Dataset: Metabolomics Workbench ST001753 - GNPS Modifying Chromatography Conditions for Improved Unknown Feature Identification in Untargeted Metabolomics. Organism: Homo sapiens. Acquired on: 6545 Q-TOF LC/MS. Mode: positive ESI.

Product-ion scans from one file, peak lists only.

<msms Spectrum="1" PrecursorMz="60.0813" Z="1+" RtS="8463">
<mass>44.0503 45.0581 60.0810 42.0343</mass>
<rel_int>100 20 13 4</rel_int>
</msms>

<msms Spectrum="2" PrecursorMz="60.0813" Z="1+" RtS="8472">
<mass>44.0502 45.0582 60.0807 42.0337 43.0177</mass>
<rel_int>100 43 23 8 4</rel_int>
</msms>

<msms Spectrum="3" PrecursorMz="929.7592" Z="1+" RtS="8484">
<mass>929.7562 46.0658</mass>
<rel_int>100 20</rel_int>
</msms>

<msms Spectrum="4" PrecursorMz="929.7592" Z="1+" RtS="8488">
<mass>929.7561 46.0657 47.0689</mass>
<rel_int>100 20 2</rel_int>
</msms>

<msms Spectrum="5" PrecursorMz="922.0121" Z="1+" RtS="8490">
<mass>922.0073 175.9876 74.0969 341.9393 46.0656 359.2148 226.9490 677.9766</mass>
<rel_int>100 1 1 1 1 1 1 1</rel_int>
</msms>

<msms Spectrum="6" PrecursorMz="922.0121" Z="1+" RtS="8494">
<mass>922.0089 362.9273 216.9503 718.8434</mass>
<rel_int>100 1 1 1</rel_int>
</msms>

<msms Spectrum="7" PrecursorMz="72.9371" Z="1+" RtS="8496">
<mass>72.9371 44.0502 55.9347 46.6301 56.0499 42.0345</mass>
<rel_int>100 95 92 9 6 6</rel_int>
</msms>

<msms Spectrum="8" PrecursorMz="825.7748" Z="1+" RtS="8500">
<mass>552.5051 551.5012 580.5372 825.7742 524.4771 553.5059 523.4692 579.5328</mass>
<rel_int>100 46 11 11 9 8 7 4</rel_int>
</msms>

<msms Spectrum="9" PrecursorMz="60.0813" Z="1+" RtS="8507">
<mass>44.0502 45.0578 60.0818 43.0185 42.0350</mass>
<rel_int>100 53 16 13 7</rel_int>
</msms>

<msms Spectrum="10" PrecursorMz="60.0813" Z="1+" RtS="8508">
<mass>44.0499 45.0577 60.0813 42.0336</mass>
<rel_int>100 30 8 5</rel_int>
</msms>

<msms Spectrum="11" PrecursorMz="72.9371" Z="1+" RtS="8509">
<mass>55.9349 72.9368 44.0501 43.0389 44.0139 43.0173 44.9977</mass>
<rel_int>100 68 48 14 13 10 7</rel_int>
</msms>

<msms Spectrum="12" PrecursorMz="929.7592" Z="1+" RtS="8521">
<mass>929.7549 46.0658 47.0671 599.4949</mass>
<rel_int>100 16 1 1</rel_int>
</msms>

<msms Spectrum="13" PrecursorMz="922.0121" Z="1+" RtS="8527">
<mass>922.0085 921.7291</mass>
<rel_int>100 54</rel_int>
</msms>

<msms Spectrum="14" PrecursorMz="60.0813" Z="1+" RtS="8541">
<mass>44.0501 45.0579 60.0815 43.0181 43.0292</mass>
<rel_int>100 46 26 8 4</rel_int>
</msms>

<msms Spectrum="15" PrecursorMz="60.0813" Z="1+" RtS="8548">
<mass>44.0504 45.0584 60.0813 43.0183</mass>
<rel_int>100 54 10 5</rel_int>
</msms>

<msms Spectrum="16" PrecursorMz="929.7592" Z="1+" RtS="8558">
<mass>929.7543 46.0657</mass>
<rel_int>100 34</rel_int>
</msms>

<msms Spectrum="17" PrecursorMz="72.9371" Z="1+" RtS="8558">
<mass>55.9348 72.9369 44.0499 44.0131 56.0498 45.0534 42.0342 43.0171</mass>
<rel_int>100 47 36 10 9 7 7 5</rel_int>
</msms>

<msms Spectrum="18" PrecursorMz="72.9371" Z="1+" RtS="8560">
<mass>55.9348 44.0500 72.9366 44.9806 56.0504 42.0338 56.1614 70.0653 57.0563</mass>
<rel_int>100 64 62 16 10 10 8 7 5</rel_int>
</msms>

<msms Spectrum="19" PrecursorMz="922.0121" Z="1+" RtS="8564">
<mass>922.0084 211.9405 630.8067 304.8883</mass>
<rel_int>100 1 1 1</rel_int>
</msms>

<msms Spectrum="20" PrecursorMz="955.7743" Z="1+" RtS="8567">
<mass>955.7684 74.0971 673.5134 706.8876 625.5156 651.5298 479.0978 625.3309 606.5599 143.0843</mass>
<rel_int>100 12 1 1 1 1 1 1 1 1</rel_int>
</msms>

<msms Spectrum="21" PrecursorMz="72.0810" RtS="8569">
<mass>44.0501 72.0823 40.2330</mass>
<rel_int>100 56 5</rel_int>
</msms>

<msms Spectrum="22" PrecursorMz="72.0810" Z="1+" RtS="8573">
<mass>44.0505 72.0809 55.9568 55.9352 42.0354 55.0536</mass>
<rel_int>100 49 30 26 11 4</rel_int>
</msms>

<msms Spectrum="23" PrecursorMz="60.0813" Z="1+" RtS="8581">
<mass>44.0502 45.0577 60.0809 43.0181</mass>
<rel_int>100 19 9 5</rel_int>
</msms>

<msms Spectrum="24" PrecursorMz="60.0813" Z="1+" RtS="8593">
<mass>44.0498 45.0580 60.0815</mass>
<rel_int>100 53 11</rel_int>
</msms>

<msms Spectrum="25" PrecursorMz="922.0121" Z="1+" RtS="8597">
<mass>922.0089 226.9530 889.9938 236.9586</mass>
<rel_int>100 1 1 1</rel_int>
</msms>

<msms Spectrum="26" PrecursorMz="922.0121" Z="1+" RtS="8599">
<mass>922.0095 226.9496 789.9899</mass>
<rel_int>100 1 1</rel_int>
</msms>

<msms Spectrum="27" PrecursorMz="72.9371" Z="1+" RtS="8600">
<mass>72.9374 44.0499 55.9346 42.0342 57.0575 55.0170 45.0549 45.0339 56.0508</mass>
<rel_int>100 62 60 30 26 8 7 6 5</rel_int>
</msms>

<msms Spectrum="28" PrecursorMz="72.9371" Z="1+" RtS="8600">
<mass>72.9373 55.9345 44.0501 42.0345 44.0136 56.0498 45.0466 57.0565 71.0670</mass>
<rel_int>100 50 33 26 20 14 8 3 3</rel_int>
</msms>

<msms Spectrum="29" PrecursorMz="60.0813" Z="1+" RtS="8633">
<mass>44.0502 45.0578 60.0820 43.0183</mass>
<rel_int>100 29 7 4</rel_int>
</msms>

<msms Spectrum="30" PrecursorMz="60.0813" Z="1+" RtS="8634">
<mass>44.0502 45.0579 60.0813</mass>
<rel_int>100 34 26</rel_int>
</msms>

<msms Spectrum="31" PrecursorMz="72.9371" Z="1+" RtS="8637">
<mass>55.9349 44.0506 72.9372 42.0356 45.0343 57.0579 45.0526 55.0553</mass>
<rel_int>100 88 72 23 17 14 6 5</rel_int>
</msms>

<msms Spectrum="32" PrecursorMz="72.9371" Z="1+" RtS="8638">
<mass>72.9371 55.9345 44.0500 57.9345 44.9960</mass>
<rel_int>100 57 39 7 3</rel_int>
</msms>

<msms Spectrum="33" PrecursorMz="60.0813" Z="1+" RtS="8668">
<mass>44.0502 45.0578 60.0814</mass>
<rel_int>100 28 10</rel_int>
</msms>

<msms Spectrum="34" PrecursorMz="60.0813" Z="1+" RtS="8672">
<mass>44.0500 45.0579 60.0811 43.0175 43.0282</mass>
<rel_int>100 33 15 7 6</rel_int>
</msms>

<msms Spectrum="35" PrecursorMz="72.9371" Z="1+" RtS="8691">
<mass>72.9372 55.9346 44.0502 43.0381 56.0484 43.0172 44.9974 49.9522 44.0148 42.0327</mass>
<rel_int>100 49 45 13 6 4 4 3 3 3</rel_int>
</msms>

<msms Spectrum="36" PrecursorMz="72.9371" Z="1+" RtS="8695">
<mass>44.0501 72.9371 55.9344 57.0572 42.0344 45.0542 43.0416 44.9960 56.0511 43.0168 41.0154 44.1348</mass>
<rel_int>100 97 80 24 22 13 12 11 6 5 5 4</rel_int>
</msms>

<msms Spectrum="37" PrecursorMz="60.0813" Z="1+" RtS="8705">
<mass>44.0502 45.0580 60.0815</mass>
<rel_int>100 27 13</rel_int>
</msms>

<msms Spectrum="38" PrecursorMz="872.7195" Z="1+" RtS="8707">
<mass>872.7172 40.9620 226.9485 117.0909 64.9760 787.4568 804.5460 750.6866 450.8375 532.8281 430.9041 158.9621 600.9185 840.8406 805.5320 575.4905</mass>
<rel_int>100 3 2 1 1 1 1 1 1 1 1 1 1 1 1 1</rel_int>
</msms>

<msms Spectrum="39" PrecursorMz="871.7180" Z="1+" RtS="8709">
<mass>871.7141 701.8745 441.2962 804.5496</mass>
<rel_int>100 1 1 1</rel_int>
</msms>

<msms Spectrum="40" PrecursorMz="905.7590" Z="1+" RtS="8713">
<mass>905.7544 74.0965 599.4966 611.5406 605.5443 649.5111 71.0852 770.8105 623.4915</mass>
<rel_int>100 15 1 1 1 1 1 1 1</rel_int>
</msms>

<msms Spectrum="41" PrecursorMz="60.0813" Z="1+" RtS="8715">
<mass>44.0501 45.0577 60.0817 43.0175</mass>
<rel_int>100 24 10 10</rel_int>
</msms>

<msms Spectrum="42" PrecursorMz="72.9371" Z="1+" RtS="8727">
<mass>55.9348 44.0502 72.9368 43.0414 55.0536 45.0520 42.0349 57.0560</mass>
<rel_int>100 75 72 14 10 10 7 7</rel_int>
</msms>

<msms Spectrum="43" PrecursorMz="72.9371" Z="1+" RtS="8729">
<mass>72.9371 44.0505 55.9346</mass>
<rel_int>100 75 72</rel_int>
</msms>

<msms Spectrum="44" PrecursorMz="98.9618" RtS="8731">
<mass>80.9748 70.9414</mass>
<rel_int>100 31</rel_int>
</msms>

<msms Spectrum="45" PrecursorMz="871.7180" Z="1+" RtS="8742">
<mass>871.7148 804.5513 536.4694 90.9773 527.4828 566.5180 796.5740 226.9528 321.2336 292.9566</mass>
<rel_int>100 2 1 1 1 1 1 1 1 1</rel_int>
</msms>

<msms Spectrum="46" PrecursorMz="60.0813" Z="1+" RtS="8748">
<mass>44.0502 45.0576 60.0813</mass>
<rel_int>100 27 14</rel_int>
</msms>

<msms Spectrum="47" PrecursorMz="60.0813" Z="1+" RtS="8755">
<mass>44.0501 45.0578 60.0810 43.0183</mass>
<rel_int>100 43 27 9</rel_int>
</msms>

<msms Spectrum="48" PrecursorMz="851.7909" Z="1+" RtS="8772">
<mass>578.5206 552.5068 577.5164 551.5009 851.7873 550.4883 579.5251 553.5098 549.4850 606.5543</mass>
<rel_int>100 66 40 34 22 10 8 5 5 4</rel_int>
</msms>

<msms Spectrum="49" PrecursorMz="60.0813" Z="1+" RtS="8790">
<mass>44.0502 45.0580 60.0815</mass>
<rel_int>100 31 17</rel_int>
</msms>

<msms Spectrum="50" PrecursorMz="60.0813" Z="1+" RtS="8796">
<mass>44.0502 45.0580 60.0811</mass>
<rel_int>100 37 16</rel_int>
</msms>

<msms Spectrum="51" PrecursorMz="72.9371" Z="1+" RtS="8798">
<mass>72.9371 44.0502 55.9347 42.0341 70.0631 56.0512 58.3631</mass>
<rel_int>100 91 61 18 9 4 4</rel_int>
</msms>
